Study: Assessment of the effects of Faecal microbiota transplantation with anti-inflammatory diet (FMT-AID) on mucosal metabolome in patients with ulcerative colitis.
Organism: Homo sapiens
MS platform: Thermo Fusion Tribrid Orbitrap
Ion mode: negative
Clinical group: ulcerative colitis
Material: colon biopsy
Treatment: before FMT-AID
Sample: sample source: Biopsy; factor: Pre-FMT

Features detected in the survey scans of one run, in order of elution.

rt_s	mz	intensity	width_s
8	180.9125	6.4e3	25
10	138.8600	7.2e3	7
12	91.0130	4.5e4	16
12	392.8697	7.3e3	18
12	192.8904	6.0e3	20
14	322.8869	2.8e4	25
14	209.9190	7.2e3	20
14	172.9579	6.5e3	11
16	257.8567	1.2e4	21
16	241.8921	1.2e4	20
16	136.8944	9.5e3	14
16	152.9253	9.4e3	16
16	387.8340	8.4e3	12
16	343.9062	8.1e3	14
16	171.9317	7.5e3	14
16	200.8808	7.3e3	21
16	150.9828	6.9e3	20
16	147.9468	6.3e3	11
16	174.8871	6.2e3	12
16	127.9418	5.1e3	7
17	129.9362	9.3e4	21
17	260.9164	5.5e4	21
17	119.9074	1.7e4	18
17	174.9263	1.7e4	21
17	118.9326	1.6e4	21
17	165.8943	1.5e4	11
17	359.8525	1.2e4	18
17	130.9364	1.0e4	18
17	85.9464	8.3e3	11
17	340.8597	8.0e3	12
17	266.8729	7.6e3	20
17	150.9163	6.7e3	18
17	379.8394	5.2e3	14
19	163.8973	3.5e4	18
19	208.9346	2.2e4	23
19	218.8538	1.3e4	18
19	330.8993	1.1e4	20
19	209.9354	1.0e4	20
19	490.8176	1.0e4	18
19	336.8906	1.0e4	23
19	150.9343	9.1e3	18
19	154.9751	8.9e3	12
19	357.8729	8.8e3	21
19	241.9000	7.7e3	20
19	314.8740	7.2e3	16
19	256.8465	5.1e3	11
19	155.0713	4.8e3	21
21	329.8386	1.8e4	16
21	283.9135	1.7e4	23
21	309.8702	1.7e4	18
21	458.8619	8.6e3	18
21	240.0808	6.6e3	18
21	127.0035	6.0e3	12
21	259.9098	5.7e3	16
21	378.7787	5.5e3	9
21	283.9294	5.3e3	14
21	189.8890	4.6e3	20
23	184.9159	4.6e4	21
23	307.8907	4.2e4	23
23	246.8866	3.7e4	23
23	328.9039	2.9e4	21
23	420.8412	2.8e4	18
23	209.9269	2.5e4	21
23	101.9336	2.3e4	18
23	311.8520	1.6e4	21
23	390.8746	1.3e4	20
23	297.9009	9.8e3	18
23	100.9258	8.9e3	9
23	482.8118	7.7e3	7
23	222.9847	7.3e3	14
23	488.8289	7.1e3	12
23	201.9062	7.1e3	9
23	183.9132	6.9e3	16
23	182.0459	6.5e3	20
23	121.9044	6.3e3	11
24	352.8538	7.2e4	18
24	261.8511	6.0e4	18
24	353.8961	4.8e4	20
24	99.9256	4.6e4	25
24	371.9011	4.2e4	23
24	309.8566	4.0e4	20
24	275.9188	3.6e4	21
24	356.8307	3.5e4	18
24	291.8651	2.7e4	20
24	311.8336	2.5e4	18
24	424.8183	2.4e4	12
24	145.9235	2.4e4	18
24	221.9469	1.9e4	23
24	377.8440	1.4e4	18
24	252.9164	1.2e4	20
24	324.8589	1.0e4	14
24	185.9161	8.7e3	12
24	213.8877	7.6e3	16
24	259.8562	6.5e3	14
24	445.8316	6.5e3	14
24	112.0038	6.4e3	11
24	224.9214	6.0e3	18
26	114.9339	8.8e4	23
26	160.9354	7.3e4	16
26	118.9267	5.2e4	23
26	365.8839	4.7e4	23
26	91.0051	3.7e4	25
26	134.8945	3.5e4	16
26	159.9390	2.1e4	14
26	208.9317	1.7e4	23
26	116.9307	1.4e4	16
26	116.9147	1.3e4	21
26	116.9313	1.3e4	16
26	536.8229	1.2e4	20
26	247.9237	1.1e4	23
26	89.0260	9.7e3	28
26	262.8513	8.2e3	14
26	278.8534	7.9e3	14
26	385.8738	7.8e3	21
26	287.9056	7.4e3	14
28	90.9938	4.0e4	12
28	116.9208	2.6e4	20
28	130.9440	1.5e4	21
28	89.0152	1.1e4	28
28	98.9390	9.6e3	20
28	267.8481	8.8e3	25
28	142.9289	8.5e3	14
30	217.8656	2.0e4	14
31	470.9043	8.2e4	7
31	128.9590	7.8e4	7
31	102.9885	6.5e4	7
31	114.9886	5.4e4	7
31	409.9343	4.7e4	11
31	264.9273	4.4e4	7
31	91.0127	2.7e4	16
33	326.9018	5.9e4	11
35	157.0118	6.6e4	7
35	158.9703	2.3e4	9
37	298.8805	4.8e4	5
40	164.9570	6.4e4	9
42	173.5383	9.8e4	9
42	131.0349	8.0e4	9
42	130.0508	6.9e4	9
44	161.9355	8.7e4	9
44	159.0106	8.0e4	11
44	203.9460	6.5e4	7
44	190.9983	5.2e4	7
46	230.0072	8.6e4	11
46	279.0895	8.2e4	5
46	85.0293	4.8e4	18
46	229.0463	3.6e4	11
47	266.0883	7.6e4	9
47	290.0997	7.4e4	7
47	220.9430	7.0e4	12
47	221.8518	5.8e4	9
47	111.0086	5.6e4	16
47	220.0827	5.2e4	9
47	99.0086	4.5e4	23
47	95.9904	3.8e4	7
49	302.0648	5.6e4	12
49	258.0387	4.4e4	12
49	521.0683	4.2e4	7
49	158.8467	3.9e4	9
51	372.0816	8.4e4	7
51	229.9896	7.6e4	5
51	197.0394	7.5e4	9
51	149.0455	7.4e4	9
51	342.0710	5.0e4	12
51	347.0755	2.4e4	7
53	273.0020	9.6e4	9
53	390.0809	6.4e4	12
53	585.1442	5.9e4	7
53	245.8105	5.8e4	37
53	161.0626	5.6e4	14
53	319.0438	5.1e4	23
53	401.0576	4.2e4	7
53	167.9972	4.0e4	14
53	177.0405	3.8e4	19
53	163.0248	3.2e4	16
53	500.1263	3.2e4	9
53	427.0530	3.2e4	16
53	194.9414	3.2e4	9
53	469.0603	2.9e4	11
53	365.0492	2.6e4	9
53	202.9962	2.3e4	9
53	194.9169	2.3e4	12
53	451.0498	2.3e4	7
53	194.9509	2.1e4	12
53	207.0683	1.7e4	21
53	231.0277	1.5e4	12
54	390.9005	8.3e4	12
54	259.0138	7.9e4	14
54	387.0101	7.9e4	12
54	504.0529	7.4e4	12
54	250.9729	6.4e4	11
54	173.0931	6.1e4	5
54	361.0180	6.0e4	7
54	568.1290	5.2e4	12
54	273.0384	4.2e4	25
54	167.8367	3.8e4	16
54	268.9162	3.5e4	12
54	379.0286	3.4e4	9
54	253.0502	3.2e4	16
54	478.0971	3.1e4	9
54	132.9234	2.9e4	11
